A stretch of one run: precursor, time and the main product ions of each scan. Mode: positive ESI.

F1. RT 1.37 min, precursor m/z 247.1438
{91.0563, 8},
{118.0656, 44},
{142.0644, 5},
{143.0719, 13},
{144.0797, 30},
{146.0610, 100},
{147.0662, 4},
{170.0609, 13},
{188.0720, 53}

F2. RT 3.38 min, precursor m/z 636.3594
{110.0705, 39},
{183.1498, 49},
{209.0943, 46},
{294.1809, 36},
{363.2079, 43},
{393.2180, 37},
{420.2287, 100},
{420.7301, 42},
{448.2343, 44},
{627.3526, 42}

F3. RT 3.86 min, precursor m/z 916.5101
{183.1503, 9},
{226.1187, 34},
{327.1628, 10},
{328.1488, 10},
{345.1774, 100},
{346.1779, 15},
{555.3176, 7},
{598.3018, 7},
{697.3611, 8},
{780.4263, 8}

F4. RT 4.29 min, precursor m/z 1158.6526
{199.1817, 70},
{227.1752, 100},
{711.4071, 38},
{784.9426, 49},
{785.4458, 42},
{862.4767, 42},
{953.0345, 33},
{1143.6531, 64},
{1144.6556, 35},
{1158.6487, 49}

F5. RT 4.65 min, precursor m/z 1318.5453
{300.1710, 77},
{354.1757, 82},
{369.1934, 71},
{387.2023, 75},
{453.2456, 70},
{468.2599, 80},
{572.3292, 84},
{862.4796, 76},
{1143.6499, 100},
{1144.6548, 94}

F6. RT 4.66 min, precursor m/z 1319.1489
{300.1700, 78},
{354.1783, 83},
{369.1928, 69},
{387.2013, 78},
{453.2453, 70},
{468.2609, 69},
{572.3285, 96},
{784.9426, 75},
{1143.6510, 100},
{1144.6580, 76}

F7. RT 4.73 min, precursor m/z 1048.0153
{183.1474, 39},
{185.1285, 64},
{226.1198, 55},
{298.2132, 46},
{323.1736, 35},
{354.1770, 100},
{572.3314, 39},
{862.4800, 35},
{889.5192, 54},
{890.0297, 47}

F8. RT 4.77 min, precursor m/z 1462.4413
{86.0966, 34},
{185.1285, 100},
{298.2137, 72},
{323.1717, 60},
{395.2663, 48},
{620.3749, 44},
{728.4105, 30},
{784.9526, 32},
{1402.6057, 30},
{1402.9927, 30}

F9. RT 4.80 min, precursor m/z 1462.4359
{185.1290, 100},
{226.1553, 23},
{298.2120, 85},
{323.1712, 53},
{395.2652, 41},
{620.3745, 41},
{784.4542, 29},
{784.9502, 34},
{1402.7893, 25},
{1402.9910, 31}

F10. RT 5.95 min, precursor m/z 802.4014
{152.0690, 19},
{337.2732, 63},
{338.2785, 18},
{538.2906, 18},
{556.3032, 100},
{557.3059, 28},
{586.3124, 21},
{604.3200, 10},
{766.3759, 10},
{802.3965, 16}

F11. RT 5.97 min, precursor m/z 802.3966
{140.0712, 8},
{152.0696, 11},
{294.0728, 10},
{337.2737, 62},
{338.2753, 8},
{538.2848, 17},
{556.3063, 100},
{557.3087, 31},
{558.3221, 8},
{586.3153, 10}

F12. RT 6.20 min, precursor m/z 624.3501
{540.0059, 10},
{622.0289, 100}

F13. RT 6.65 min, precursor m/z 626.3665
{154.0857, 5},
{234.0538, 5},
{339.2914, 20},
{340.2932, 6},
{541.0112, 9},
{572.3352, 11},
{573.3383, 6},
{622.0319, 6},
{623.0320, 100},
{624.0336, 30}

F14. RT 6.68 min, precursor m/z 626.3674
{154.0877, 4},
{339.2910, 14},
{541.0098, 9},
{572.3320, 4},
{623.0329, 100},
{624.0345, 26}

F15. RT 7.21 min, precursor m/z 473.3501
{112.0282, 37},
{149.0117, 23},
{217.1279, 64},
{223.0503, 36},
{285.1762, 21},
{303.1850, 62},
{322.2263, 100},
{322.7294, 52},
{359.2111, 39},
{377.2191, 23}

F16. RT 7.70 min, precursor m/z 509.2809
{453.2186, 13},
{509.2806, 100}

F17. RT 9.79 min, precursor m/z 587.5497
{558.0164, 13},
{587.5521, 100}

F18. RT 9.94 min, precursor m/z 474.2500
{95.0859, 7},
{165.9782, 6},
{194.0091, 67},
{195.0119, 7},
{196.0071, 6},
{212.0198, 39},
{307.1139, 7},
{307.2650, 100},
{308.2656, 18},
{363.1732, 10}

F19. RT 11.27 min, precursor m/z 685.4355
{685.4363, 100}

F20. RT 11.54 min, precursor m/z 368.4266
{324.3266, 5},
{368.4262, 100}

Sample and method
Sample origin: Homo sapiens
Instrument: maXis
Study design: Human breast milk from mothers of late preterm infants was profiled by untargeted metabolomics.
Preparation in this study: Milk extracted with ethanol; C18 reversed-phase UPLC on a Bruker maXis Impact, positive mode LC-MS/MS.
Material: breast milk
Method: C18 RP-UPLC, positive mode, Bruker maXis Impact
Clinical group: healthy
Extract: ethanol
